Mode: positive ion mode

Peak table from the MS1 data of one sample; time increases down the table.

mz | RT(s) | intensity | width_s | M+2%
700.792 | 43 | 2.8e1 | 3 | -
110.267 | 43 | 2.7e1 | 3 | -
105.006 | 43 | 2.4e1 | 4 | -
583.904 | 43 | 2.3e1 | 3 | -
785.808 | 43 | 1.9e1 | 2 | -
569.855 | 43 | 1.9e1 | 3 | -
703.773 | 43 | 1.7e1 | 2 | -
263.939 | 43 | 3.4e1 | 3 | -
130.021 | 43 | 2.9e1 | 4 | -
123.045 | 43 | 2.8e1 | 4 | -
149.956 | 43 | 2.2e1 | 5 | -
116.987 | 43 | 1.8e1 | 3 | -
101.027 | 43 | 1.6e1 | 3 | -
725.873 | 43 | 1.2e1 | 3 | -
417.836 | 43 | 9.1e0 | 3 | -
327.904 | 44 | 3.0e1 | 3 | -
157.042 | 44 | 9.1e0 | 4 | -
107.007 | 44 | 4.1e0 | 3 | -
113.015 | 44 | 1.8e1 | 3 | -
151.951 | 44 | 1.7e1 | 4 | -
118.087 | 52 | 3.4e1 | 2 | -
129.055 | 55 | 3.0e1 | 2 | -
161.093 | 56 | 2.9e1 | 4 | -
204.091 | 56 | 1.7e1 | 4 | -
143.042 | 56 | 9.5e0 | 5 | -
134.048 | 56 | 3.5e1 | 6 | -
189.037 | 56 | 2.3e1 | 5 | -
112.052 | 57 | 1.9e1 | 3 | -
149.068 | 57 | 1.5e1 | 4 | -
1194.364 | 57 | 9.6e0 | 4 | -
542.129 | 57 | 2.8e1 | 3 | -
354.103 | 57 | 2.4e1 | 2 | -
157.015 | 59 | 2.2e1 | 5 | -
934.083 | 59 | 9.1e0 | 4 | -
889.041 | 60 | 9.1e0 | 5 | -
493.056 | 60 | 6.1e0 | 4 | -
174.893 | 61 | 1.4e1 | 2 | -
322.969 | 61 | 2.6e1 | 4 | -
532.079 | 61 | 7.1e0 | 5 | -
435.040 | 61 | 7.1e0 | 4 | -
265.018 | 62 | 2.1e1 | 5 | -
215.013 | 62 | 3.0e0 | 4 | -
138.059 | 62 | 1.7e1 | 6 | -
533.056 | 62 | 1.3e1 | 3 | -
259.960 | 63 | 1.3e1 | 4 | -
630.933 | 63 | 4.1e0 | 3 | -
232.999 | 63 | 4.1e0 | 5 | -
205.953 | 63 | 2.8e1 | 5 | -
348.076 | 65 | 2.4e1 | 8 | -
378.935 | 65 | 3.0e0 | 6 | -
393.992 | 65 | 1.4e1 | 5 | -
157.014 | 66 | 3.6e1 | 6 | -
363.000 | 67 | 2.3e1 | 6 | -
324.006 | 67 | 1.4e1 | 5 | -
138.054 | 67 | 1.3e1 | 4 | -
102.057 | 67 | 6.1e0 | 5 | -
499.125 | 67 | 6.1e0 | 3 | -
203.050 | 67 | 4.1e0 | 5 | -
146.096 | 68 | 7.1e0 | 3 | -
130.051 | 69 | 2.5e1 | 8 | -
111.033 | 69 | 8.4e0 | 5 | -
305.997 | 69 | 7.1e0 | 4 | -
105.105 | 69 | 5.1e0 | 4 | -
110.014 | 70 | 5.1e0 | 5 | -
206.953 | 71 | 7.1e0 | 5 | -
130.970 | 71 | 2.0e1 | 3 | -
114.971 | 71 | 1.1e1 | 6 | -
149.953 | 71 | 4.1e0 | 6 | -
102.084 | 72 | 7.1e0 | 4 | -
109.028 | 72 | 5.1e0 | 8 | -
406.996 | 72 | 1.0e1 | 6 | -
382.077 | 73 | 1.4e1 | 8 | -
411.923 | 73 | 4.1e0 | 4 | -
127.042 | 73 | 8.1e0 | 4 | -
396.034 | 74 | 1.4e1 | 4 | -
189.036 | 74 | 1.1e1 | 4 | -
142.963 | 74 | 8.1e0 | 3 | -
126.962 | 74 | 4.1e0 | 7 | -
265.021 | 75 | 5.1e0 | 3 | -
130.054 | 75 | 1.8e1 | 8 | -
101.025 | 76 | 8.3e0 | 5 | -
158.961 | 76 | 3.5e1 | 5 | -
460.211 | 76 | 1.3e1 | 4 | -
128.950 | 77 | 2.6e1 | 6 | -
115.040 | 77 | 8.4e0 | 5 | -
113.965 | 77 | 2.5e1 | 10 | -
145.964 | 77 | 2.3e1 | 4 | -
143.958 | 77 | 1.2e1 | 4 | -
133.058 | 78 | 4.2e0 | 6 | -
337.100 | 78 | 1.6e1 | 4 | -
301.950 | 79 | 9.7e0 | 4 | -
161.097 | 79 | 2.6e1 | 3 | -
130.969 | 79 | 2.5e1 | 4 | -
145.928 | 80 | 9.1e0 | 3 | -
117.934 | 80 | 5.1e0 | 5 | -
438.015 | 81 | 5.1e0 | 3 | -
322.089 | 82 | 2.3e1 | 4 | -
125.020 | 82 | 1.3e1 | 4 | -
587.983 | 82 | 2.0e0 | 3 | -
143.034 | 82 | 1.7e1 | 6 | -
129.018 | 82 | 7.8e0 | 4 | -
128.955 | 83 | 2.9e1 | 11 | -
463.978 | 83 | 1.1e1 | 4 | -
222.060 | 83 | 9.5e0 | 5 | -
191.021 | 83 | 8.1e0 | 3 | -
115.037 | 83 | 8.1e0 | 2 | -
101.027 | 83 | 7.1e0 | 6 | -
117.940 | 83 | 6.1e0 | 4 | -
279.948 | 83 | 2.0e0 | 5 | -
141.018 | 83 | 1.9e1 | 4 | -
127.039 | 83 | 7.1e0 | 4 | -
361.966 | 83 | 6.1e0 | 3 | -
344.125 | 83 | 3.0e0 | 2 | -
359.944 | 83 | 3.0e0 | 2 | -
158.965 | 84 | 3.5e1 | 12 | -
227.974 | 84 | 5.1e0 | 3 | -
112.965 | 84 | 4.1e0 | 3 | -
403.976 | 84 | 4.1e0 | 3 | -
145.014 | 84 | 9.0e0 | 3 | -
130.047 | 85 | 1.5e1 | 3 | -
273.947 | 85 | 1.2e1 | 5 | -
441.005 | 85 | 3.7e0 | 5 | -
322.079 | 85 | 2.2e1 | 4 | -
130.969 | 85 | 1.9e1 | 4 | -
104.108 | 85 | 1.3e1 | 4 | -
104.056 | 86 | 2.4e1 | 3 | -
191.014 | 86 | 1.5e1 | 4 | -
110.004 | 86 | 3.0e0 | 5 | -
143.964 | 87 | 1.2e1 | 7 | -
115.039 | 88 | 9.1e0 | 9 | -
186.963 | 88 | 7.7e0 | 7 | -
123.008 | 88 | 1.4e1 | 5 | -
243.997 | 88 | 1.2e1 | 6 | -
303.018 | 88 | 5.1e0 | 4 | -
104.104 | 89 | 7.1e0 | 4 | -
147.034 | 89 | 2.8e1 | 4 | -
568.139 | 89 | 1.7e1 | 4 | -
128.028 | 89 | 3.0e0 | 5 | -
391.990 | 90 | 2.9e1 | 4 | -
187.110 | 90 | 1.1e1 | 5 | -
116.068 | 90 | 5.1e0 | 5 | -
246.960 | 90 | 5.7e0 | 4 | -
346.119 | 91 | 2.5e1 | 5 | -
143.039 | 91 | 1.4e1 | 2 | -
149.028 | 91 | 3.0e0 | 5 | -
104.108 | 91 | 1.4e1 | 9 | -
112.964 | 91 | 9.1e0 | 4 | -
261.067 | 91 | 8.7e0 | 5 | -
447.961 | 92 | 4.1e0 | 3 | -
115.963 | 93 | 8.1e0 | 3 | -
113.964 | 94 | 2.8e1 | 8 | -
302.147 | 94 | 3.0e0 | 4 | -
153.037 | 94 | 8.9e0 | 3 | -
140.955 | 94 | 4.1e0 | 4 | -
130.053 | 95 | 2.8e1 | 6 | -
130.967 | 95 | 2.5e1 | 5 | -
143.960 | 95 | 1.6e1 | 16 | -
169.004 | 95 | 5.1e0 | 3 | -
281.070 | 95 | 5.1e0 | 4 | -
170.085 | 96 | 2.1e1 | 4 | -
114.971 | 96 | 1.3e1 | 10 | -
124.952 | 96 | 4.1e0 | 4 | -
322.584 | 97 | 1.1e1 | 5 | -
292.135 | 97 | 7.1e0 | 4 | -
538.130 | 97 | 5.1e0 | 4 | -
310.856 | 97 | 4.1e0 | 3 | -
117.015 | 98 | 4.1e0 | 3 | -
298.101 | 98 | 2.0e0 | 6 | -
391.016 | 98 | 3.0e0 | 7 | -
332.146 | 99 | 1.2e1 | 3 | -
643.175 | 99 | 1.7e1 | 6 | -
159.971 | 100 | 7.1e0 | 5 | -
645.177 | 100 | 6.1e0 | 4 | -
111.034 | 100 | 6.1e0 | 6 | -
129.022 | 100 | 7.1e0 | 4 | -
102.095 | 101 | 6.9e0 | 3 | -
391.016 | 101 | 3.0e0 | 7 | -
157.015 | 101 | 7.1e0 | 5 | -
189.037 | 101 | 3.0e0 | 4 | -
121.067 | 102 | 2.0e1 | 7 | -
124.053 | 102 | 2.3e1 | 7 | -
122.075 | 102 | 2.0e0 | 4 | -
130.974 | 103 | 2.4e1 | 5 | -
159.966 | 104 | 8.1e0 | 4 | -
185.954 | 104 | 5.1e0 | 5 | -
130.049 | 104 | 1.8e1 | 2 | -
107.960 | 104 | 4.1e0 | 3 | -
102.087 | 105 | 6.1e0 | 6 | -
128.953 | 105 | 3.0e1 | 11 | -
115.970 | 105 | 5.1e0 | 5 | -
135.945 | 106 | 1.0e1 | 3 | -
139.961 | 106 | 6.1e0 | 2 | -
252.992 | 106 | 3.4e0 | 3 | -
140.964 | 106 | 4.1e0 | 4 | -
128.032 | 107 | 5.1e0 | 7 | -
277.023 | 107 | 3.0e0 | 5 | -
385.078 | 108 | 7.1e0 | 3 | -
186.953 | 108 | 1.3e1 | 6 | -
643.171 | 109 | 2.9e1 | 3 | -
130.052 | 109 | 2.6e1 | 6 | -
